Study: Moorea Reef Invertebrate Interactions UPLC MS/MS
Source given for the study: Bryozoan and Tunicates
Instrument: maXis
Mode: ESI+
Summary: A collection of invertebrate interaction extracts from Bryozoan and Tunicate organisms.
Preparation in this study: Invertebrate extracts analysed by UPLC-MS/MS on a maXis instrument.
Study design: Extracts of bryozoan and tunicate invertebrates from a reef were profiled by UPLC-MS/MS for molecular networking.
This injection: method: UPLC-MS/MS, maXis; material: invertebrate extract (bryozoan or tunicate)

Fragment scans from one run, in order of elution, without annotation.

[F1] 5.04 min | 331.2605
mz  abundance
328.1902  22
327.9020  20
315.1808  14
295.9118  15
283.0366  23
278.0927  28
274.2749  16
272.8866  14
270.9221  14
270.2743  14
260.1076  19
250.9387  21
249.8749  25
234.9504  23
227.0996  13
226.2492  14
223.0386  19
215.0498  16
213.0129  17
209.0890  20
201.1024  20
197.2042  18
196.2052  100
185.1896  21
182.1920  22
172.9770  17
168.1715  18
163.1134  18
139.0753  16
132.1025  14
123.1167  20
114.9330  18
113.0346  20
109.1087  16
94.0390  17
73.9853  15

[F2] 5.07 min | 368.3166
mz  abundance
352.3215  100
347.0908  41
342.2425  43
334.3117  83
329.1604  37
306.8784  35
303.9308  28
300.8871  43
294.9242  28
289.9617  32
287.0833  34
285.1451  56
277.0060  31
270.2875  33
265.0648  32
264.8932  45
260.2105  29
259.9026  33
256.2218  33
225.7620  50
221.1447  51
219.1085  36
219.0791  31
218.1087  42
203.1669  43
194.2072  39
194.0770  40
192.8735  30
177.1535  32
173.0896  37
158.1552  44
154.0451  45
142.0229  28
133.0392  41
123.1300  37
100.0754  44

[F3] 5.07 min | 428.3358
mz  abundance
428.3299  100
426.1337  13
425.2760  12
407.2515  10
393.1428  13
388.8795  9
381.2189  14
380.2048  20
368.8467  10
350.8695  13
350.1880  10
349.8569  12
327.2183  12
322.1756  14
312.2008  11
300.3044  16
296.2921  14
290.9040  10
289.1833  12
285.1421  18
243.9309  17
242.2563  12
230.2549  9
228.9228  10
228.8596  13
228.1531  14
209.1783  12
205.1562  10
205.0280  13
184.0924  12
163.1414  15
133.0667  10
119.0852  11
108.0559  12
105.0669  11
76.1097  11

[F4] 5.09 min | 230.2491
mz  abundance
212.2533  52
212.2330  87
209.9501  55
195.2093  23
194.9481  7
194.9259  49
194.9065  52
193.9580  69
170.9663  40
167.9783  43
164.0497  34
160.9035  100
130.9963  44
127.0159  55
107.0864  48
77.8864  62

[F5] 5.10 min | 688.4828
mz  abundance
475.2354  5
419.2500  5
340.2861  6
297.2619  5
296.2538  16
275.2770  10
274.2731  100
213.1206  5
100.0456  5

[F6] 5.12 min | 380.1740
mz  abundance
378.3155  50
377.2253  50
375.1961  49
369.8907  58
339.1553  51
336.2386  61
331.2136  57
323.2336  50
317.2363  64
314.2005  100
313.2000  61
308.9064  49
308.8470  51
295.1534  62
293.8734  57
292.1404  50
287.2757  51
286.2825  54
276.1562  46
269.1315  75
260.9203  53
251.1471  58
242.2504  53
221.0266  51
210.2270  61
206.1347  54
204.9371  56
200.1055  47
186.2172  64
165.0602  62
164.1110  61
140.1213  64
137.0727  62
132.0707  68
97.9894  65
97.0701  58

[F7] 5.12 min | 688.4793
mz  abundance
648.1202  6
615.1661  5
562.0983  5
556.5711  6
523.3309  6
506.8550  7
486.1855  5
486.1197  8
482.7183  5
438.1992  8
437.1256  8
430.8772  7
426.1793  10
422.8681  8
415.2705  7
413.2545  8
413.1372  6
402.2022  7
355.2537  7
341.2832  6
336.1730  7
314.2816  9
298.8725  5
296.2517  38
288.2137  9
276.9235  7
275.2741  36
274.3380  10
274.2732  100
274.2161  5
224.7443  6
184.0710  8
169.0964  6
159.9614  7
157.0517  7
151.0605  8

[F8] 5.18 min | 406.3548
mz  abundance
406.3514  57
394.9590  13
382.0264  9
381.1250  9
345.3212  17
345.2479  10
344.3155  89
332.1442  9
330.0306  9
317.2041  9
315.8665  12
307.8932  9
301.2909  29
300.2881  100
298.8482  9
276.9167  11
269.1508  10
257.2863  11
257.1938  9
256.2617  34
240.2668  11
239.2874  10
238.2542  22
237.1845  9
227.7387  9
210.0048  9
190.1430  9
154.1562  10
150.0963  11
147.1261  10
146.1207  8
132.1040  11
119.1460  9
109.8746  10
100.0785  11
82.0894  8

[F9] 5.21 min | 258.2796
mz  abundance
256.2616  76
253.9410  24
252.9609  32
251.8724  22
250.7436  38
242.9379  34
236.9501  28
234.9489  100
233.9578  19
218.9349  30
212.9202  24
208.9282  35
201.0772  25
198.9900  35
198.9229  34
195.9045  31
194.9064  24
193.0366  30
176.9762  28
172.0785  28
164.9757  37
163.0069  32
162.0104  33
160.0242  28
158.9792  24
158.0502  42
154.0550  32
142.0774  33
140.9842  31
136.0940  33
134.0736  27
133.9838  38
132.0500  36
110.9735  49
107.0864  40
104.9199  31

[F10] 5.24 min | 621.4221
mz  abundance
621.4175  100
601.3964  5
593.2299  5
588.3134  4
581.3054  4
578.0156  3
577.2556  5
554.1522  6
550.7816  4
537.2772  4
526.1418  3
514.8431  5
490.9024  5
485.9572  3
453.2354  5
442.1591  3
439.1988  5
438.2114  4
437.1909  8
432.8362  5
432.6707  4
418.8651  3
415.1446  5
395.7303  4
363.8826  5
361.2694  5
344.9673  6
305.1042  5
287.2419  5
286.2314  4
234.0248  3
187.1057  5
165.1342  5
145.0971  6
117.9939  3
116.0789  5

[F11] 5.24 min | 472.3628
mz  abundance
472.3613  100
470.8187  11
429.8248  12
411.1181  11
405.1672  8
400.8429  8
394.2125  11
375.1073  10
358.1459  8
357.4048  12
356.9274  12
351.1194  7
342.9016  8
335.1052  8
313.1964  9
309.2594  10
295.2011  10
292.8853  9
284.9542  9
284.6856  13
279.0059  9
276.0999  13
257.2641  21
256.2570  11
251.1312  11
222.1071  10
221.0916  8
200.2015  12
197.1314  10
189.8225  12
186.0380  11
152.0545  10
151.1118  8
150.0671  11
142.0585  9
129.0504  11

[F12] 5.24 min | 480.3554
mz  abundance
412.8379  33
392.8473  34
391.3035  27
372.3582  27
368.8736  32
367.8735  37
342.2981  27
337.7099  30
319.8986  42
318.3007  100
315.1530  46
309.1335  32
300.2894  67
283.2737  29
282.2776  60
280.2631  27
270.2779  73
264.2623  30
255.2105  28
252.2830  42
246.1946  35
230.0860  28
229.0674  29
224.1095  34
206.1130  37
184.1114  35
184.0704  68
168.0634  34
158.9943  29
135.9595  36
133.0875  39
126.0583  30
105.0646  31
100.0794  30
98.0641  34
95.0835  31

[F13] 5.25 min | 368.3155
mz  abundance
368.3116  100
359.2498  29
352.3152  54
352.2572  28
350.9370  32
347.8623  39
342.7324  30
335.3093  34
332.8481  24
316.8431  27
301.1670  25
294.9142  24
291.9263  51
291.3523  26
280.8996  33
278.1329  24
275.9282  39
272.9068  33
263.1676  28
263.1451  25
249.9351  45
246.9849  42
244.2605  24
238.9032  29
238.1383  26
235.1033  27
232.1695  44
212.9987  31
205.1108  24
200.9759  27
188.9139  27
186.1819  33
165.0832  33
158.9317  28
139.0052  29
136.9330  24

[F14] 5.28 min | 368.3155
mz  abundance
368.3103  100
359.3252  6
359.2422  19
352.3243  10
342.8539  15
335.2655  12
335.2109  15
335.1526  14
330.9059  15
327.2186  16
319.2054  20
312.0535  13
301.8818  17
299.1511  15
288.2339  24
281.8871  19
279.1854  6
278.9761  10
276.8937  13
271.2795  15
268.2610  19
263.9199  15
251.9483  22
221.9057  19
220.1138  15
214.9101  14
197.0449  20
184.1061  8
172.0681  17
145.0971  14
125.0443  15
123.0816  16
119.0810  12
110.9322  14
109.0756  21
62.9751  6

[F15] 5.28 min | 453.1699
mz  abundance
451.3802  27
450.4191  23
450.3831  47
431.9016  12
421.1438  12
404.8911  13
392.8198  13
389.3495  23
388.3455  29
376.1907  12
361.9768  15
358.8191  12
350.8736  11
340.1487  12
321.2626  11
320.9633  12
320.6604  11
319.1237  12
318.8466  13
302.2928  12
301.2876  16
300.3391  12
300.2872  100
259.1082  15
256.2654  22
243.1706  11
231.8574  11
212.2389  11
184.0629  11
163.1492  10
146.1123  12
143.9733  12
142.9361  14
142.0870  11
132.0981  13
121.1014  11

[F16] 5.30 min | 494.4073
mz  abundance
479.4899  49
475.1878  62
464.2561  48
451.1715  62
407.7778  51
392.8592  52
384.8387  46
377.3798  52
377.1711  43
358.2628  59
344.3154  50
332.3112  87
321.2270  43
313.2141  45
313.1120  46
300.2874  84
297.8933  47
293.1441  46
282.8764  54
255.2201  52
244.9448  51
242.1636  47
231.1039  50
228.2254  53
214.1178  46
205.0339  50
199.0490  49
199.0069  57
198.1269  50
195.0454  100
184.0694  62
181.0852  41
177.1218  47
169.9484  49
155.0144  55
74.9104  39

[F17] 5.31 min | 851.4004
mz  abundance
836.1362  10
835.1818  8
809.9857  15
809.0011  14
807.9947  25
792.5328  10
785.0753  9
763.9476  12
721.4610  7
703.1317  8
702.8575  15
702.7468  13
694.7605  9
673.3393  16
665.7687  15
553.4222  20
539.2986  12
490.3342  15
463.8533  10
442.0086  10
440.1873  14
439.1906  16
438.1924  34
437.1927  100
436.5253  12
436.0160  10
433.8051  10
375.8821  14
291.9840  8
259.9541  13
251.8063  13
235.2405  14
183.1520  13
157.8453  7
157.1264  17
136.0453  18

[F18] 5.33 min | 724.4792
mz  abundance
711.0707  5
636.2355  5
631.2036  7
612.7367  6
584.4897  6
569.7826  11
554.8458  9
554.1433  6
542.2081  7
537.1440  5
520.8089  7
515.2814  10
476.2856  5
452.2074  7
441.0142  6
438.1974  33
437.2588  8
437.1936  100
435.2108  7
430.2253  7
428.3173  7
421.2909  7
409.1850  6
406.2171  10
405.3517  8
404.1152  9
400.8552  5
371.2538  5
365.2614  5
359.2500  6
310.2709  5
255.2044  5
212.1434  5
202.2213  7
189.9295  6
184.0765  12

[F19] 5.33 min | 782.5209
mz  abundance
780.4959  8
755.2758  9
708.0085  13
698.5091  10
697.7628  11
673.7526  16
673.0712  9
671.1170  13
659.8751  13
654.2262  13
636.7474  9
622.1765  13
618.7530  8
599.0725  9
594.2676  12
565.1677  8
543.7886  16
524.2097  11
493.9881  13
492.1286  12
471.3501  10
438.1942  21
437.1961  29
436.7765  13
395.2758  11
371.2270  10
370.3216  8
369.3083  36
368.3699  10
368.3110  100
314.8073  11
303.8792  8
281.0830  10
260.2461  10
207.9945  13
184.0738  14

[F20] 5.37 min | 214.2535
mz  abundance
214.2514  32
193.9384  41
183.0764  9
183.0415  14
180.8389  41
176.9787  43
175.9747  38
163.9605  47
163.0093  10
155.9492  58
152.9534  56
148.9726  31
148.9435  31
146.9090  55
143.1724  35
142.9830  100
138.9558  69
135.0795  34
134.9963  66
128.0603  58
122.9667  27
120.0900  46
116.9418  30
116.8881  45
105.9287  35
104.9443  47
61.9893  5

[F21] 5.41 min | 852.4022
mz  abundance
809.0001  12
771.8447  14
767.4249  11
729.2596  14
695.3836  16
676.7180  11
630.3133  11
558.1669  17
546.3369  14
543.1478  14
521.1303  16
516.8755  12
515.1992  11
504.9977  14
502.3435  19
492.7898  11
470.8139  12
441.3309  11
440.2202  17
439.2067  11
438.1943  67
437.1912  100
436.7300  11
436.2604  16
434.2687  20
425.2225  13
419.2474  15
393.1663  15
389.1814  18
350.2437  14
349.3324  16
346.3277  14
318.2924  17
313.9568  11
292.3168  13
192.1394  19

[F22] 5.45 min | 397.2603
mz  abundance
381.1600  33
379.3914  38
378.3345  32
377.8974  35
359.8907  29
343.2662  39
340.8497  52
339.8624  33
338.3460  37
337.3275  58
323.1832  63
310.3130  58
303.1859  33
300.1011  38
284.8903  41
269.2194  43
269.1247  32
268.1284  39
267.1201  100
259.1752  28
249.1713  37
246.9785  30
238.9983  30
236.1686  39
227.1838  36
219.1744  62
210.1345  39
165.0805  28
164.0675  34
159.1247  40
149.0613  41
137.0795  32
136.9294  34
107.0477  43
100.0794  35
81.9813  27

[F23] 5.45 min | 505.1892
mz  abundance
503.3399  28
502.3367  43
498.7288  31
497.3883  31
485.3127  38
438.1946  34
437.1923  67
426.2303  31
425.2294  100
414.1481  35
391.2522  31
382.8588  36
371.8591  30
355.8234  38
352.1225  33
337.2603  34
335.9247  31
330.9201  28
324.1637  32
323.0474  29
320.3041  34
320.0657  29
311.8776  35
310.0468  31
302.9885  31
301.2185  32
282.9030  32
260.1078  38
216.9793  43
216.0866  34
170.9142  31
164.1541  37
160.9539  31
146.1098  28
142.9378  85
121.0992  28

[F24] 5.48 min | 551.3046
mz  abundance
548.4175  38
531.1401  27
498.4847  24
494.9733  25
471.3351  25
456.3402  29
455.3211  25
454.3350  36
453.3336  100
444.3658  33
437.1948  97
436.3236  43
433.4032  29
431.8684  27
417.3156  29
413.3311  24
363.1545  35
353.7256  26
326.1364  30
312.1658  24
306.0464  25
294.9038  25
282.2244  28
271.2209  26
269.1444  26
268.2152  25
267.2357  25
243.0031  29
240.9981  26
214.1759  25
185.1330  24
165.1597  24
163.1237  37
147.1238  32
142.0206  25
123.1135  39

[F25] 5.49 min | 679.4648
mz  abundance
679.4594  100
674.9190  5
662.4570  6
654.4391  6
653.9304  5
631.6376  5
624.2959  4
601.3230  5
590.2735  4
586.2695  4
584.8208  5
583.2538  5
567.2542  5
563.1026  4
535.0710  5
511.1894  4
496.7985  4
482.3334  5
474.2514  6
457.7093  4
454.2351  5
442.8074  4
439.1902  4
438.1956  12
437.1925  17
436.1859  4
430.4104  4
402.2178  4
389.1973  5
378.9305  5
368.1900  4
363.2984  5
184.0763  5
125.1310  4
117.0903  4
115.0760  5

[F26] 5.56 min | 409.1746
mz  abundance
409.1717  100
407.3475  57
401.0495  36
398.2860  47
384.8497  48
369.2056  35
359.2449  38
355.1780  38
351.1599  38
334.8568  41
326.3120  40
322.3152  39
314.8454  36
310.9332  54
310.3127  48
291.1685  38
277.1084  49
269.1669  52
250.9355  46
248.9388  50
240.0446  38
235.2279  39
216.1624  42
216.1069  50
200.0011  41
198.0874  37
192.8706  35
191.8059  42
174.9839  45
164.1158  36
158.0500  44
146.0953  37
135.0841  48
132.9542  44
129.0660  35
110.0685  43

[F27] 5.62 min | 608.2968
mz  abundance
604.2889  12
603.3378  19
603.2831  50
588.2621  10
587.2767  16
586.3997  9
586.2742  54
585.3436  16
585.2761  100
570.3035  11
569.2764  15
568.2635  12
567.2637  44
562.0812  12
555.2899  11
550.2455  10
549.2493  16
526.0864  11
493.3859  10
451.2891  9
448.5385  11
437.2662  13
437.1873  16
395.2829  11
331.2600  10
331.0935  11
297.1346  13
282.1205  10
259.0313  10
255.2070  9
198.1125  10
184.0704  11
178.0068  9
150.1279  11
124.1251  13
123.1211  11

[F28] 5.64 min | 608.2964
mz  abundance
605.5157  26
605.2938  28
604.2974  24
603.3312  36
603.2859  71
587.2762  32
585.3312  24
585.2759  100
572.2444  28
570.2716  29
568.2581  43
567.2744  63
566.0948  23
560.1337  24
550.2546  26
523.1718  27
519.8107  29
516.2701  25
515.2498  27
481.2163  24
471.1902  26
453.3458  24
437.1902  43
421.2415  23
419.8347  27
416.7719  33
368.3130  24
350.9072  25
324.2842  36
308.1623  24
300.2565  23
288.2036  24
185.0078  27
159.1148  31
142.9442  35
81.9454  25

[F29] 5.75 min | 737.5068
mz  abundance
737.5025  100
728.6522  7
696.7580  8
688.2892  8
641.1601  7
626.1502  10
590.1616  7
564.3864  7
537.3179  7
490.1967  9
473.2638  9
459.7791  9
437.2070  15
409.1920  12
376.8924  8
375.8582  11
362.0177  9
359.2598  9
318.3099  7
295.3031  7
294.2821  7
289.0071  9
287.1672  7
282.1772  7
279.1882  8
279.1184  7
274.9604  8
267.1995  7
265.2102  11
243.1019  8
184.0778  20
169.1012  9
161.1380  11
136.0845  8
118.0952  11
104.1060  19

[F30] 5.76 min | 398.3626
mz  abundance
398.3591  100
396.3416  44
396.2747  27
396.2126  29
380.2902  24
370.8813  24
358.1416  24
350.9250  27
341.1847  25
337.8672  25
337.3331  37
336.3252  69
327.2215  24
324.3245  25
316.8141  25
303.8993  33
293.0618  35
289.2574  25
287.1268  25
285.9484  26
281.9934  25
255.1783  25
242.0858  24
233.1520  23
228.2309  51
212.2039  32
198.0061  25
193.1994  27
190.1210  24
177.0553  24
163.1108  28
155.0859  24
145.1615  23
133.1010  27
131.0803  24
49.0000  30

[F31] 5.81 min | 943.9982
mz  abundance
943.9891  100
941.9412  30
940.7756  24
882.1822  41
878.3700  26
847.3188  36
795.5139  38
791.4464  27
790.6464  26
778.1796  34
768.6932  32
743.8993  30
719.1278  35
637.8061  24
635.3822  34
617.4073  32
608.3718  29
542.3257  33
526.2922  31
517.1924  27
517.1576  25
474.2645  32
472.2914  40
456.3528  30
451.2050  30
438.1821  46
437.1793  46
412.3489  32
402.2697  21
379.2364  22
356.1199  20
346.3205  27
274.0841  42
261.1418  37
162.0585  36
104.1045  35

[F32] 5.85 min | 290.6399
mz  abundance
288.9431  19
288.2910  19
269.9279  19
265.0777  22
261.1707  20
261.0967  21
258.9511  25
253.0986  32
249.1890  100
240.0969  20
234.9505  22
233.1552  24
230.2398  18
228.9770  35
216.0836  19
208.0063  26
204.1120  21
191.0217  25
184.0696  33
180.9591  19
171.0359  20
169.0652  20
169.0464  18
166.0606  21
154.0451  20
149.0187  21
136.9422  20
125.0013  23
123.1145  19
118.0910  26
117.0666  20
111.0809  19
107.0822  21
104.1053  65
91.0524  25
71.9669  20

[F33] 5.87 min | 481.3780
mz  abundance
451.3362  5
447.1921  5
407.1032  5
403.3436  5
387.1597  5
365.2042  5
357.1642  6
352.9966  6
341.0479  5
337.2555  6
330.3019  6
327.7115  5
315.9797  5
314.0558  5
311.2564  5
299.2598  6
263.1353  5
256.2729  5
242.0986  5
209.9991  5
195.0037  5
185.0747  5
184.0730  100
166.0274  5
162.1320  5
148.0178  6
145.1019  5
138.8715  5
136.0592  5
131.9998  5
124.9992  10
107.0864  6
104.1066  5
102.0570  5
100.0257  4
98.9811  5

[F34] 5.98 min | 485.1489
mz  abundance
480.9455  51
473.2992  53
461.2110  51
446.8641  100
428.8522  60
426.3954  52
405.1633  65
393.3284  64
387.8606  80
369.1602  63
362.8172  73
352.8770  69
351.2498  57
349.8831  65
342.9200  60
314.2779  55
313.0978  55
295.1020  53
292.9023  52
283.1440  61
267.1739  54
260.0630  59
249.1871  73
246.9879  53
245.0755  54
233.0734  66
221.1359  49
210.1375  57
184.0726  98
179.1233  52
110.8651  52
108.0539  58
105.1095  71
104.1033  60
102.0590  55
95.0835  64

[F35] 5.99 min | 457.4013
mz  abundance
457.4018  100
455.4188  27
437.4124  29
428.3128  27
415.9920  36
407.0350  31
399.2596  31
398.3252  64
396.1815  28
390.2498  25
386.2875  24
384.2106  31
380.3164  52
373.1299  27
355.3435  27
353.1498  25
326.0933  27
314.7400  25
261.8752  30
256.2633  24
227.0879  32
217.1493  31
213.9807  25
210.0510  25
158.0795  66
152.0668  30
140.9607  30
135.0773  28
133.1058  24
131.9541  38
125.0955  27
117.0861  32
117.0710  25
116.0693  76
114.0542  34
112.9946  24

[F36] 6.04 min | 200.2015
mz  abundance
197.0114  20
194.9916  45
194.9092  24
187.1138  28
182.9958  17
176.9774  39
175.9676  49
174.9754  100
168.9644  31
166.9744  17
165.0856  24
158.9702  18
157.9635  28
156.9621  24
154.9599  19
148.0613  21
145.0971  18
145.0636  24
140.9582  40
138.9536  25
136.9725  17
134.9456  22
125.0021  23
122.9492  41
121.0664  18
120.9570  17
120.9395  20
101.9625  20
54.0378  20

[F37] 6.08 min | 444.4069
mz  abundance
444.4016  92
442.3802  30
441.3754  11
439.7988  10
384.3689  16
383.3721  29
382.3681  100
382.1351  10
381.1520  9
380.3439  12
365.1412  17
339.3411  17
338.3390  38
337.3230  10
337.0008  11
336.3242  28
329.1783  10
299.2298  9
299.1438  10
289.0918  13
261.8685  13
242.0767  10
236.1471  11
217.1638  9
201.1279  10
192.0429  10
189.1707  13
184.0808  9
184.0627  12
162.9839  11
146.1132  18
142.0560  9
132.1031  14
129.0751  9
124.9997  11
104.1085  10

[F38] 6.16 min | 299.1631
mz  abundance
286.2244  52
279.8966  40
270.2841  47
261.1319  36
257.0214  49
254.8354  52
254.0010  52
228.9828  36
214.9768  45
213.1261  45
211.1678  43
197.1311  38
196.9832  64
192.9563  37
192.8840  49
188.9245  39
184.9434  35
184.0707  46
171.1143  58
169.1013  54
168.9901  51
167.0822  50
167.0359  36
166.0067  33
160.9286  40
159.1070  49
155.0786  42
147.1236  58
145.0634  51
143.0850  47
136.9304  96
135.1164  41
129.0735  64
124.9997  100
105.0715  60
97.1013  42

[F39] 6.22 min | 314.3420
mz  abundance
314.3412  90
312.3417  21
308.9063  17
298.3157  17
296.3290  20
294.9108  22
291.3386  16
276.9069  18
270.2616  18
268.3000  15
259.2772  19
258.2809  100
257.9984  16
245.9482  15
240.2693  47
236.1076  15
220.1846  15
219.0322  15
202.2151  24
188.9220  16
185.0979  16
184.0729  18
174.1842  19
172.1738  19
169.0498  17
161.1358  16
156.1755  16
154.9368  19
147.1455  19
147.1152  19
143.0821  16
136.9331  35
133.0944  15
127.0742  17
119.0852  15
105.0748  17

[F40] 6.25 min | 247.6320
mz  abundance
245.1160  30
241.1587  35
230.9467  32
212.9203  31
209.1469  23
205.0538  17
195.2315  17
192.9551  32
191.9384  33
191.0244  36
180.9701  47
174.9500  28
167.9216  43
167.0439  34
162.9359  31
154.9451  100
137.0564  38
136.9291  69
131.0486  31
130.9986  31
118.9161  36
